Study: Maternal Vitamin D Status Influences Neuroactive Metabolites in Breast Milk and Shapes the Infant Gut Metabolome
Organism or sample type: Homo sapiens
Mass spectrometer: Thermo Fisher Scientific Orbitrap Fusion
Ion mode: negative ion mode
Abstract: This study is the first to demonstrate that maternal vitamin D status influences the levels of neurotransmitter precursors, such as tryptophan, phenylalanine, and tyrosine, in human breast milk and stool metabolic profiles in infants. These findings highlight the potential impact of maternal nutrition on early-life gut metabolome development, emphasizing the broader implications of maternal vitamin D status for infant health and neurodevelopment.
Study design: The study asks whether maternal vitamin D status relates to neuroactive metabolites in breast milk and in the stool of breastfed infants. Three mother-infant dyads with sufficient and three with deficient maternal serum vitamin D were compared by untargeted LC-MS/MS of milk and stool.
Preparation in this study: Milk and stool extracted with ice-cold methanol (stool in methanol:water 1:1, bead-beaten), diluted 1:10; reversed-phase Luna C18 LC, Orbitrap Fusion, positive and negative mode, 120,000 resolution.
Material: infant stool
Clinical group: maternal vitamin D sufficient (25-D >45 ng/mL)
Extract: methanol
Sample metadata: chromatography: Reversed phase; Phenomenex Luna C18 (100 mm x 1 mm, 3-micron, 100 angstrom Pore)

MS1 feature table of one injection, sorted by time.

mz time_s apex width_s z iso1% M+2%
112.9855 431 4.2e4 3 - - -
144.9917 431 1.8e4 2 - - -
129.0557 431 1.1e5 3 - - -
144.0666 431 6.7e4 2 - - -
117.9286 432 4.9e4 8 - - -
145.0506 432 4.4e4 5 - - -
112.9855 433 4.8e4 5 - - -
121.0294 434 5.4e4 6 - - -
131.0713 434 2.6e4 21 - - -
117.0192 434 6.8e4 11 - - -
115.0400 434 2.9e4 6 - - -
144.9918 434 2.2e4 58 - - -
156.0666 435 1.8e4 218 - - -
129.0557 437 1.1e5 4 - - -
144.0666 437 6.9e4 6 - - -
145.0506 437 4.8e4 4 - - -
174.9561 438 2.2e4 164 - - -
202.0712 438 1.9e4 14 - - -
112.9855 438 4.3e4 2 - - -
129.0557 439 1.0e5 3 - - -
145.0506 440 4.6e4 2 - - -
202.0845 440 1.8e4 6 - - -
117.9286 441 4.4e4 3 - - -
112.9855 441 4.0e4 2 - - -
115.0400 441 3.4e4 6 1 6 -
182.0400 441 2.3e4 5 - - -
129.0557 442 1.2e5 2 - - -
207.9312 442 8.1e4 39 1 4 -
103.0400 442 2.2e4 12 - - -
112.9855 443 4.6e4 3 - - -
145.0506 443 4.4e4 2 - - -
146.9386 444 6.0e4 8 - - -
117.9286 444 4.5e4 5 - - -
129.0557 445 1.1e5 9 - - -
117.0192 445 6.5e4 9 - - -
157.0506 445 2.2e4 69 - - -
114.9340 445 1.8e4 11 - - -
145.0506 448 4.6e4 10 - - -
202.0711 448 2.0e4 8 - - -
143.0713 449 2.0e4 58 - - -
202.0843 449 1.8e4 17 - - -
117.0192 451 6.2e4 2 - - -
117.9286 453 4.4e4 7 - - -
129.0557 454 1.1e5 4 - - -
117.0192 455 6.1e4 9 - - -
123.0087 455 1.9e4 3 - - -
121.0294 456 5.5e4 8 - - -
145.9308 457 6.6e4 10 - - -
144.0666 457 6.4e4 8 - - -
117.9286 458 4.3e4 6 - - -
123.0087 460 2.3e4 6 - - -
117.9286 461 4.3e4 2 - - -
325.9588 461 4.7e4 30 1 8 -
343.9693 461 2.6e4 26 1 11 -
182.0337 461 2.5e4 29 - - -
117.0192 462 6.3e4 6 - - -
317.0988 462 3.7e4 40 - - -
145.0506 462 4.6e4 7 - - -
129.0557 463 1.1e5 9 - - -
131.0713 463 2.5e4 19 - - -
182.0400 463 1.1e5 31 - - -
363.0803 463 8.2e4 19 1 13 -
271.0322 463 5.9e4 29 - - -
197.0317 463 4.0e4 33 1 8 -
117.9286 463 3.9e4 3 - - -
202.0715 463 2.1e4 8 - - -
280.9619 465 5.9e4 27 - - -
326.9667 465 4.8e4 29 - - -
202.0844 465 1.8e4 11 - - -
121.0294 465 5.4e4 11 - - -
144.0666 466 6.9e4 6 - - -
371.9642 467 2.5e4 25 - - -
173.0819 467 2.2e4 16 1 13 -
129.0557 467 1.1e5 7 - - -
202.0716 467 2.1e4 3 - - -
112.9855 468 4.7e4 7 - - -
145.0506 468 4.3e4 4 - - -
115.0400 468 3.0e4 17 - - -
162.9824 468 3.5e4 104 - - -
260.0235 469 6.6e4 30 - - -
145.9308 469 7.0e4 9 - - -
144.0666 470 6.7e4 2 - - -
145.0506 471 4.3e4 6 - - -
123.0087 472 2.2e4 8 1 8 -
146.9386 472 5.0e4 2 - - -
115.0400 472 3.0e4 7 - - -
121.0294 473 5.0e4 4 - - -
202.0715 473 1.8e4 8 - - -
145.9308 474 6.8e4 5 - - -
144.0666 475 6.9e4 5 - - -
112.9855 475 4.2e4 5 - - -
131.0713 475 2.3e4 7 - - -
117.9286 477 4.0e4 10 - - -
121.0294 478 5.2e4 4 - - -
115.0400 478 3.2e4 6 - - -
144.0666 478 6.7e4 7 - - -
117.9286 479 3.7e4 3 - - -
145.9308 480 6.5e4 6 - - -
112.9855 482 3.7e4 2 - - -
123.0087 482 2.2e4 11 - - -
